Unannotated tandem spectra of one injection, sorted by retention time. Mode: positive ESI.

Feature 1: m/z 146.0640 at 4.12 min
strong (>30%): 118.0653 91.0540
medium (5-30%): 119.0687 117.0569 90.0458
weak (<5%): 128.0493 92.0566 89.0384 53.0387

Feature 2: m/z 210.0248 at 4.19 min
strong (>30%): 183.1483 154.0736 138.1281 114.0927 98.0598 86.0971 70.0650
medium (5-30%): 194.1270 194.0878 193.0751 192.0735 183.1896 169.0756 168.0720 167.9773 166.1230 165.1011 164.0733 155.1547 153.0677 151.0829 151.0722 135.0761 133.0759 127.0856 121.0761 112.0267 110.0575 108.0824 105.0684 97.0667 96.0424 91.0566 72.0446 68.0478 45.0346

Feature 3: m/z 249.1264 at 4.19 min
strong (>30%): 229.0606 202.0707 155.0465 112.0392 59.0490
medium (5-30%): 247.0702 232.0532 230.1892 230.0629 229.0724 226.0076 220.1257 220.0701 210.0738 201.0638 200.0713 193.9875 192.0136 191.0318 189.0668 177.1024 164.0269 162.0909 152.1017 151.0566 146.0581 135.1257 121.0378 120.0431 114.0907 113.0337 108.9625 106.0281 97.0540 96.0147 94.0640

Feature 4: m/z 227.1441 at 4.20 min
strong (>30%): 181.1337 153.1385 86.0964 86.0599 68.0493
medium (5-30%): 209.1286 124.1119 114.0554 70.0650
weak (<5%): 199.1451 182.1363 154.1421 136.1114 126.1273 114.0919 111.0912 96.0442 87.1000 87.0636 72.0444 69.0531 58.0650

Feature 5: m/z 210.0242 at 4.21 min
strong (>30%): 183.1503 154.0732 138.1274 114.0906 98.0601 86.0965 70.0655
medium (5-30%): 210.0220 195.0093 194.1183 194.0745 193.0772 184.1533 182.0798 169.0825 169.0734 166.1238 166.1049 155.1538 155.0762 153.0634 151.0855 140.0571 137.0712 133.0752 127.0865 126.0530 125.0697 122.0832 113.0711 96.0430 91.0540 82.0661 68.0481 58.0288 52.9623

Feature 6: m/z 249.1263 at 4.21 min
strong (>30%): 229.0591 179.0529 155.0448 140.0330 135.0678 118.0665 106.0296
medium (5-30%): 247.1467 232.0948 230.0693 220.0771 218.1221 204.1012 193.0020 189.1158 186.0946 179.0820 164.0695 163.0351 160.1217 148.9913 147.1229 147.0701 146.0602 145.1029 143.0858 142.9508 133.0493 112.0414 107.0406 105.0321 94.0637 85.0305 84.0829 84.0445 52.0635

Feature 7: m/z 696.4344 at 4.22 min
strong (>30%): 227.1388
medium (5-30%): 453.2715 228.1420
weak (<5%): 454.2724 244.1651

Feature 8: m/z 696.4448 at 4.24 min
strong (>30%): 227.1388
medium (5-30%): 453.2711 228.1427
weak (<5%): 454.2769 244.1644

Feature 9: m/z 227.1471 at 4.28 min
strong (>30%): 181.1339 153.1386 86.0965 86.0601 68.0493
medium (5-30%): 209.1288 124.1119 114.0916 114.0548 87.0996 72.0444 70.0650
weak (<5%): 199.1441 182.1368 181.9510 154.1417 136.1122 126.1269 111.0928 96.0447 87.0635 69.0694 69.0525 58.0647

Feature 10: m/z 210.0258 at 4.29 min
strong (>30%): 183.1513 154.0731 138.1265 114.0916 98.0600 86.0965 70.0651
medium (5-30%): 194.1178 193.0803 193.0716 184.1502 169.0749 167.0659 166.1217 166.0867 165.1035 165.0664 155.1536 155.0802 153.0675 151.0745 149.0872 136.1234 134.0613 121.0658 116.9728 116.0649 112.0264 111.0896 101.0495 97.0651 91.0588 91.0520 72.0439 68.0485 57.0315

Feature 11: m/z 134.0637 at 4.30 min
strong (>30%): 91.0541
medium (5-30%): 134.0608 106.0649 105.0455 105.0334 77.0389
weak (<5%): 118.0640 106.0376 95.0515 79.0543 53.0384 51.0219

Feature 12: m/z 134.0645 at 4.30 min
strong (>30%): 91.0541
medium (5-30%): 134.0610 106.0651 105.0427 105.0332 79.0544 77.0384 53.0377
weak (<5%): 118.0653 116.0499 104.9140 95.0488 92.0611 51.0229

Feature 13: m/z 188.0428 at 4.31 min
strong (>30%): 174.0219 156.0116
medium (5-30%): 170.0274 157.0128 138.0105 138.0012 129.9960 111.9979 111.9850 110.0062
weak (<5%): 181.9509 175.0262 158.0125 154.9630 153.9543 139.0041 136.9530 131.9893 131.9729 123.9449 108.9569 90.9478 55.9352 45.0329 44.9796

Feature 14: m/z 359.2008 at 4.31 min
strong (>30%): 359.1967
medium (5-30%): 335.0448 298.1659 297.1769 297.1620 227.1343
weak (<5%): 341.1870 335.0618 319.0927 313.2094 298.1768 297.1411 283.1445 279.0943 270.1375 242.1464 239.1139 228.0965 227.1455 225.1013 211.1359 203.1248 202.0962 199.0896 196.1160 189.1725 170.1017 170.0851 168.0909 153.1364 136.0867 132.1064 129.1035 128.0643 120.0794 114.0913

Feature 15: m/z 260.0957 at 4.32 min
strong (>30%): 234.0912 231.1237 231.1116 213.0932 203.1186 189.1095 188.0303 185.1083 168.0802 155.0761 154.0704 153.0644 152.0692 143.0837 138.1291 136.0745 136.0542 134.0601 120.0793 114.0942 107.0502 103.0538 91.0528
medium (5-30%): 228.0275 219.1140 213.1108 204.1929 171.0730 169.0825 145.0493 136.0434 130.0875 114.0552 110.0774 98.0571 72.9366

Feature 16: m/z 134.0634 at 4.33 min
strong (>30%): 105.0336 91.0540
medium (5-30%): 134.0600 106.0651 79.0533 77.0378 65.0383 53.0389 51.0231
weak (<5%): 116.0487 106.0372 95.0488 86.0970

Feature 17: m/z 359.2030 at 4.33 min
strong (>30%): 298.1596 297.1594 253.1334 227.1382 170.0823 114.0908
medium (5-30%): 357.1435 343.8246 341.1853 335.0414 318.0901 316.0381 300.0782 289.1500 283.1586 283.1405 257.1398 246.1225 241.1320 232.0741 231.1502 227.1522 225.1126 225.1026 224.1307 212.1079 199.0952 181.1398 172.0954 171.0836 170.0930 167.0859 105.0374 96.0788 86.0955 69.0712

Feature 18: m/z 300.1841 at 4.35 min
strong (>30%): 300.1797 114.0913
medium (5-30%): 282.1727 115.0953 96.0809 69.0702
weak (<5%): 259.2052 231.1443 215.1478 213.1276 199.1449 197.1380 193.0569 181.0737 164.0775 159.1125 155.1645 145.1040 131.0821 129.0691 123.1174 117.0702 109.1011 105.0697 102.1138 93.0681 91.0536 55.0529

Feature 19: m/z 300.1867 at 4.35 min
strong (>30%): 114.0919 96.0805
medium (5-30%): 300.1823 282.1711 115.0944
weak (<5%): 283.1739 260.1830 259.1661 255.2144 237.0209 232.9535 213.1227 212.1293 195.9027 185.0976 175.0382 161.1333 155.0833 149.1051 145.1135 145.1000 133.1016 123.1163 115.1062 107.0875 69.0706

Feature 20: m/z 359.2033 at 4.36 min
strong (>30%): 298.1639 297.1581 227.1397 170.0842
medium (5-30%): 341.1914 341.1794 335.0565 335.0421 292.0058 284.1437 283.1494 281.0364 279.1542 270.1437 266.1324 257.1260 253.1341 243.1499 241.1331 231.1470 230.1300 225.1058 222.1299 221.1182 216.0359 214.0997 213.1072 198.0838 197.1047 182.0972 173.0979 132.0860 114.0910 111.0938 100.0360 95.0746

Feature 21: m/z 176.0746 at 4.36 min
strong (>30%): 134.0592 106.0644 105.0333 91.0547
medium (5-30%): 160.0736 157.0123 150.0923 148.0783 146.9621 136.0732 132.0779 131.9755 130.0636 122.0600 119.9583 118.9452 118.0652 117.0557 116.0509 115.9192 109.0522 107.0665 106.9923 106.0374 105.0702 103.0542 97.0063 95.0478 94.0666 90.9451 81.0312 79.0539 77.0371 72.9352 70.0666 53.0386

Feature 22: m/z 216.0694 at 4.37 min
strong (>30%): 134.0627 120.0820
medium (5-30%): 212.9538 198.1141 196.0547 194.9862 194.9474 187.1198 186.0562 176.9395 157.0244 155.0846 155.0690 150.0752 146.9590 146.0945 146.0571 145.0985 145.0632 136.0746 133.0784 130.9614 130.0655 128.9525 119.0847 111.0803 108.0684 106.0651 106.0428 103.0538 98.0581 97.9672 96.0871 96.0782 95.0480 82.0268

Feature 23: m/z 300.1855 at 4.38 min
strong (>30%): 114.0910
medium (5-30%): 282.1695 115.0939 96.0809
weak (<5%): 212.1309 173.1296 133.1009 69.0690 55.0545

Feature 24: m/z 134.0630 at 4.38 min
strong (>30%): 91.0541
medium (5-30%): 134.0597 106.0648 105.0334 95.0487 79.0540 77.0378 53.0390
weak (<5%): 92.9069 65.0382 61.0808 55.0176

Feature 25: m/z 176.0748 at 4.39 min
strong (>30%): 134.0606 106.0663 105.0332
medium (5-30%): 176.0711 174.0546 167.0264 161.0771 160.0756 160.0699 150.0916 146.9585 135.0676 133.0530 132.0784 130.0659 125.9673 125.0011 123.0572 122.0600 118.0665 117.0559 109.0522 108.9618 107.0712 107.0656 105.0697 103.0552 92.9015 92.0483 91.0531 88.9701 81.0680 79.0538 77.0382 56.9656 53.0383

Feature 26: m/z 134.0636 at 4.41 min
strong (>30%): 91.0541
medium (5-30%): 106.0648 105.0333 79.0535 53.0387
weak (<5%): 107.0681 106.0365 105.0453 95.0493 90.0462 89.0375 77.0370 65.0387 51.0224

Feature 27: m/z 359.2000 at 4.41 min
strong (>30%): 359.1955
medium (5-30%): 298.1699 297.1572 225.1029
weak (<5%): 341.1870 305.2564 298.1603 297.1827 283.1410 279.1419 275.0027 270.1394 265.1506 255.1458 253.1331 241.1336 232.1067 230.1102 228.0305 227.1424 225.1446 218.0550 211.1212 209.1112 209.1011 201.1138 195.0900 188.0118 186.0844 181.1350 173.1097 170.0822 153.0365 140.0789 114.0906 91.0533

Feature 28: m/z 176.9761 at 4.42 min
strong (>30%): 134.0594 122.0612 118.0664 109.0530 106.0645 105.0688 105.0334 91.0529
medium (5-30%): 175.0870 161.1109 160.0727 150.0926 150.0540 146.9599 146.0874 135.0644 133.9350 132.0809 130.0670 123.9448 123.0482 121.0618 117.0739 113.0977 106.9906 106.9825 105.0584 103.0596 97.0090 95.0487 94.0636 89.0409 79.0532 77.0404 55.0187 53.0403

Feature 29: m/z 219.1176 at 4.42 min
strong (>30%): 120.0802
medium (5-30%): 214.9296 212.9514 201.1087 196.9459 194.9895 194.9803 194.9420 191.1185 190.1169 178.0879 174.0955 159.0619 150.0936 150.0780 148.0884 146.9597 146.0960 145.9319 137.0890 134.0982 134.0618 130.0654 128.0600 127.0834 122.0596 121.0898 113.0359 109.0523 108.0562 105.0630 103.0558 95.0484 93.0710 90.9492 84.0836

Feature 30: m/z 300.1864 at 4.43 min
strong (>30%): 114.0913
medium (5-30%): 115.0946 96.0805
weak (<5%): 282.1708 212.1304 69.0698 55.0536

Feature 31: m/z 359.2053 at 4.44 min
strong (>30%): 297.1632 170.0848 158.0683
medium (5-30%): 341.1843 335.9420 334.1354 301.1138 298.1641 298.1582 283.1406 265.1342 257.1297 253.1305 245.1245 242.1413 241.1437 241.1301 239.1221 231.1527 227.1196 221.1006 215.1803 210.1075 207.0971 183.0903 159.0751 136.0564 129.1000 128.9548 120.0821 115.1015 113.0574 104.0631 101.0616 96.0804 91.0528

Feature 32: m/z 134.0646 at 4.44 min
strong (>30%): 91.0540
medium (5-30%): 106.0646 105.0335 79.0531 77.0390
weak (<5%): 108.9215 97.0082 95.0490 89.0375 86.0984 65.0389 53.0375 51.0230

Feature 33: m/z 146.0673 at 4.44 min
strong (>30%): 118.0649 91.0538
medium (5-30%): 119.0682 117.0578 92.0564 90.0458 89.0389
weak (<5%): 143.0879 129.0673 125.9637 122.0424 108.9586 92.0469 90.9009 65.0401

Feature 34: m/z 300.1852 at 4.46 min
strong (>30%): 114.0914
medium (5-30%): 282.1703 115.0955 96.0810
weak (<5%): 212.1271 97.0844 69.0703 55.0546

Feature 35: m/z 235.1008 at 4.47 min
strong (>30%): 114.0919
medium (5-30%): 233.1177 219.9301 217.0291 213.9214 204.9967 204.9454 203.9367 202.9518 201.9528 201.9192 194.9843 193.0001 192.0072 191.1201 186.9316 180.0731 179.0738 177.1280 174.0992 162.0128 137.0440 125.0689 123.9486 118.0475 115.0947 111.0846 108.9569 105.0347 101.0617 100.9342 96.0799 91.0528 81.0351 79.0551 46.0657

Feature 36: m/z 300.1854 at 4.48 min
strong (>30%): 114.0915
medium (5-30%): 282.1719 115.0950 96.0806
weak (<5%): 212.1280 69.0696 55.0542

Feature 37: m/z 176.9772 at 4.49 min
strong (>30%): 160.0791 134.0600 125.0016 118.0645 106.0672 105.0690 105.0339 91.0542
medium (5-30%): 166.0288 165.8635 161.1131 158.0603 152.9729 151.9368 148.0236 146.9599 138.0865 136.0756 132.0453 131.0673 130.0650 127.0487 121.0804 121.0653 119.0880 117.0564 115.0519 107.0669 106.9899 104.0556 97.0081 95.0715 87.9957 67.0173 65.0380 60.0445

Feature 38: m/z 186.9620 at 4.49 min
strong (>30%): 181.9526 174.0233 156.0102 136.9524 129.9957 126.9675 123.9456 108.9585 90.9486 71.0518 55.9348
medium (5-30%): 185.1366 175.0241 168.0698 159.9710 154.9677 153.9544 149.9872 148.9605 146.9622 141.9547 138.0028 131.9743 125.9638 125.0590 124.9524 111.0438 110.0079 106.9494 105.9344 99.0441 86.0959 84.0804 82.0430 72.9358 70.0668

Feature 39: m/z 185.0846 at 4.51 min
strong (>30%): 131.9747 125.9628 125.0590 125.0228 108.9591 90.9480
medium (5-30%): 185.0807 181.9537 174.9944 174.0193 171.9717 167.0686 159.9731 154.9671 153.9536 148.9648 146.9607 138.9936 136.9547 126.9773 126.9692 125.0352 123.9443 118.9432 116.9714 115.0765 115.0528 114.0913 113.9644 111.0430 100.9324 97.9701 88.9326 86.0970 56.9422 55.9346

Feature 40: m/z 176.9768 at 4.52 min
strong (>30%): 160.0747 136.0759 135.0839 135.0729 135.0651 134.0601 132.0811 132.0438 130.0644 125.0016 121.0648 118.0643 117.0566 115.0562 106.0660 105.0697 103.0541 97.0073 91.0538 77.0401
medium (5-30%): 168.1238 166.0278 153.9544 148.0466 147.1164 146.9588 131.0638 120.0517 108.9566 106.9922 106.9773 106.0898 105.0326 93.0681 55.0558 53.0396

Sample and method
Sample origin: Salinispora arenicola
Mass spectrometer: QToF Bruker Impact 2
Study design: Salinispora arenicola SH-78 from a marine sponge was grown with the OSMAC approach, varying culture time, medium and solid or liquid support.
Sample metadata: setting: solid culture; medium: A1 solid agar medium; extract: ethyl acetate; strain: SH-78; material: culture extract; time: 14 days
Project: Salinispora Arenicola Culture Solide 14 jours Acetate
